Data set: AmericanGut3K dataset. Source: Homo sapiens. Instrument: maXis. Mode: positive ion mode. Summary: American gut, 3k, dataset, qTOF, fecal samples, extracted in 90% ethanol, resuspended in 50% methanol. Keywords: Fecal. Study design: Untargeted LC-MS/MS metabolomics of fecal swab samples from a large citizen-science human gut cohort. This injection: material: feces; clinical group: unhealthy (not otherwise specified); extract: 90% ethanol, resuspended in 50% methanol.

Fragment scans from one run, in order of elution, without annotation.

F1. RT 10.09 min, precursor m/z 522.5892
	520.312  100
	271.320  87
	164.164  79
	343.217  77
	460.358  74
	113.125  60
	281.057  60
	264.267  57
	314.821  57
	312.141  55
	509.136  55
	111.087  53
	238.223  53
	453.325  53

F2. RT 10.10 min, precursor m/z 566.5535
	566.549  100
	548.541  84
	282.276  46
	563.522  30
	310.313  23
	270.280  18
	254.281  15
	508.515  14
	299.271  11
	532.309  11
	300.299  11
	397.271  11
	530.525  11
	563.332  11

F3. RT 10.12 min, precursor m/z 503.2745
	457.281  100
	501.338  71
	458.276  55
	430.253  28
	384.897  22
	500.421  20
	460.496  19
	445.071  19
	500.483  19
	405.175  18
	226.969  17
	487.210  17
	190.897  15
	87.038  15

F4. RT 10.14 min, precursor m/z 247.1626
	124.087  100
	125.091  14
	189.116  10
	166.116  7
	165.117  7
	190.122  6
	206.137  6
	147.069  5
	148.089  4
	223.880  4

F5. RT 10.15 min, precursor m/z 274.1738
	272.204  100
	175.060  68
	188.073  60
	80.947  50
	148.069  44
	200.103  44
	216.026  40
	229.171  32
	133.058  31
	147.045  25

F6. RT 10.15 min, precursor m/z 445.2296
	399.237  100
	443.309  75
	309.210  38
	443.209  25
	378.316  23
	409.077  23
	183.062  20
	271.152  18
	443.248  18
	81.069  17
	263.102  17
	397.046  17
	429.332  17
	187.030  16

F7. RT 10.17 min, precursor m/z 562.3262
	559.376  100
	562.328  32
	559.522  25
	560.380  18
	515.311  17
	399.255  16
	560.514  13
	516.317  9
	560.343  9
	560.293  8
	513.396  8
	259.090  7
	331.248  6
	558.364  6

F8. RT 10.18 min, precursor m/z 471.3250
	471.328  100
	468.534  8
	216.109  6
	265.159  6
	424.343  6
	351.824  6
	468.977  6
	205.109  5
	230.251  5
	215.155  5
	469.535  4
	97.065  4
	245.079  4
	263.210  4

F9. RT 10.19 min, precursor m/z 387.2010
	387.204  100
	385.257  36
	341.195  11
	385.227  8
	329.139  6
	216.929  6
	89.057  5
	238.968  4
	320.150  4
	384.438  4
	80.948  4
	255.054  3
	383.121  3

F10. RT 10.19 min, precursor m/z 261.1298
	261.130  100
	175.063  83
	188.069  15
	176.062  15
	147.070  10
	105.033  6
	258.320  6
	90.975  5
	189.076  5
	175.026  4

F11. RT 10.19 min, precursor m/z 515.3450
	515.349  100
	513.392  38
	467.355  16
	512.465  15
	304.989  9
	345.201  8
	495.452  8
	512.389  8
	493.410  8
	425.325  7
	469.317  7
	140.031  7
	226.891  7
	286.999  7

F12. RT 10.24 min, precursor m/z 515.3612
	515.354  100
	512.363  14
	513.460  12
	312.115  10
	513.435  10
	190.944  8
	513.289  8
	479.318  8
	513.393  7
	191.887  7
	309.839  7
	360.309  7
	513.355  6
	294.177  6

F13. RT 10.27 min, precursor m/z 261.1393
	175.062  100
	188.071  33
	176.068  21
	146.055  14
	189.069  10
	147.068  9
	177.074  6
	118.067  6
	186.980  5
	171.071  5
	90.979  4
	185.089  4
	166.101  4

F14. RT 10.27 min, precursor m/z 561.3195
	561.327  100
	559.381  68
	559.513  42
	457.279  16
	372.083  12
	211.129  8
	515.316  8
	117.086  8
	180.103  8
	229.964  7
	287.311  6
	499.411  6
	516.537  6
	503.273  6

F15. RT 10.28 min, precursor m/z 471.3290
	471.325  100
	469.391  10
	408.218  7
	227.200  7
	468.264  6
	234.147  6
	347.172  6
	448.968  6
	263.052  6
	286.212  6
	469.223  6
	452.372  6
	469.345  6
	326.805  5

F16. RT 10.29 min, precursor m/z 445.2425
	443.298  100
	341.190  44
	399.233  41
	443.337  36
	75.027  19
	443.250  17
	279.182  15
	379.001  14
	175.129  14
	443.735  13
	400.029  13
	400.239  13
	412.017  13
	443.121  13

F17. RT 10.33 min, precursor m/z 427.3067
	393.925  100
	411.354  83
	425.013  78
	163.145  73
	179.105  71
	425.324  71
	165.087  68
	373.225  59
	85.101  54
	200.101  51

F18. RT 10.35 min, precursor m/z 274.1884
	188.073  100
	217.090  91
	272.201  87
	204.980  84
	175.041  78
	207.054  69
	175.061  66

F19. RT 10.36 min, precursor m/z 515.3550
	515.358  100
	167.068  7
	175.959  6
	513.362  6
	353.212  6
	138.136  5
	411.291  5
	132.982  5
	319.305  5
	359.336  5
	469.324  4
	475.320  4
	278.282  4
	162.119  4

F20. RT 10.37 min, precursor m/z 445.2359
	445.242  100
	443.301  24
	443.330  15
	399.243  11
	353.679  7
	341.195  7
	140.975  6
	353.177  5
	375.195  5
	403.211  5
	208.102  4
	429.350  4
	400.241  4
	443.264  3

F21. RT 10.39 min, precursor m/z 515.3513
	515.358  100
	513.361  7
	470.329  6
	474.298  6
	137.132  5
	371.213  5
	248.226  4
	186.997  4
	513.493  4
	273.820  4
	513.246  3

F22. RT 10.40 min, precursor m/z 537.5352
	282.279  100
	537.529  80
	283.280  25
	281.292  24
	299.303  23
	200.132  10
	203.128  6
	186.078  5
	245.800  5
	237.222  5
	295.223  4
	199.116  4
	277.876  4
	424.970  4

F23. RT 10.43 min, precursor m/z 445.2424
	445.241  100
	399.228  21
	443.298  20
	443.269  10
	125.088  9
	230.159  7
	89.056  6
	442.217  6
	352.680  5
	429.321  5
	400.239  5
	299.232  4
	353.219  4
	341.158  3

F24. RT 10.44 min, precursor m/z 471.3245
	471.329  100
	336.801  8
	468.378  7
	469.321  7
	91.056  6
	177.047  5
	469.368  5
	109.027  5
	230.220  4
	249.103  4
	468.311  4
	83.048  4
	468.536  4
	469.267  4

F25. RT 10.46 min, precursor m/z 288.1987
	288.197  100
	175.063  19
	286.314  8
	286.194  6
	188.061  5
	230.117  4
	133.061  4
	161.110  4
	117.954  3
	200.139  3
	212.883  3
	176.067  3
	155.133  3
	175.024  3

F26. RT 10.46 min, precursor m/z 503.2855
	503.278  100
	457.273  25
	501.309  11
	499.499  9
	88.048  9
	500.330  7
	87.045  7
	203.132  7
	327.031  7
	485.509  7
	217.190  7
	247.043  6
	168.075  6
	421.216  6

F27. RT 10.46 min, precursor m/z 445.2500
	443.340  100
	443.297  74
	399.235  65
	341.196  51
	353.874  45
	257.078  31
	401.229  31
	283.136  28
	319.149  28
	211.091  26
	232.952  25
	390.716  25
	361.188  21
	400.231  20

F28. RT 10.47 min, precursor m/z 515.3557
	515.351  100
	319.308  16
	513.513  10
	512.346  8
	513.451  6
	332.318  6
	283.173  5
	478.232  5
	289.094  5
	512.491  5
	513.250  5
	469.308  5
	345.331  4
	512.294  4

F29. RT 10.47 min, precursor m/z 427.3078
	427.305  100
	219.135  7
	340.179  7
	123.978  6
	380.312  5
	167.062  5
	332.982  4
	337.248  4
	424.506  4
	425.367  4
	425.293  3

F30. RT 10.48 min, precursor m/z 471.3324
	471.331  100
	373.192  6
	423.329  5
	113.066  5
	432.955  5
	469.390  5
	353.258  4
	469.496  4
	443.999  4
	468.545  4
	443.291  3

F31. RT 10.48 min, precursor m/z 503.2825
	503.281  100
	501.368  14
	501.330  7
	373.318  5
	175.131  4
	353.234  4
	399.222  4
	199.095  3
	335.270  3
	432.352  3
	457.263  3
	501.438  3
	411.271  3
	433.769  3

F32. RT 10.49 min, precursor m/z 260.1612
	260.164  100
	175.064  20
	90.975  3
	176.069  3
	188.068  2
	258.152  2
	147.066  1
	202.080  1
	168.081  1
	126.060  1

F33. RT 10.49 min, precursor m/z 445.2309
	443.309  100
	399.240  42
	443.244  42
	341.197  27
	381.318  24
	443.215  23
	336.050  21
	357.196  21
	140.047  19
	430.329  17
	425.313  16
	342.196  16
	257.118  12

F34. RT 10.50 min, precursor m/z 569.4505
	569.453  100
	566.564  11
	555.578  10
	300.292  10
	567.558  8
	312.322  7
	128.080  7
	567.481  7
	89.060  6
	410.982  5
	523.420  5
	531.537  5
	176.068  5
	99.082  5

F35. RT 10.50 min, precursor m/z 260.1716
	175.063  100
	188.065  34
	147.070  29
	176.067  26
	146.063  16
	189.079  14
	123.884  13
	90.976  11
	172.096  10
	200.107  9
	141.171  9
	119.073  7
	258.140  7
	236.758  7
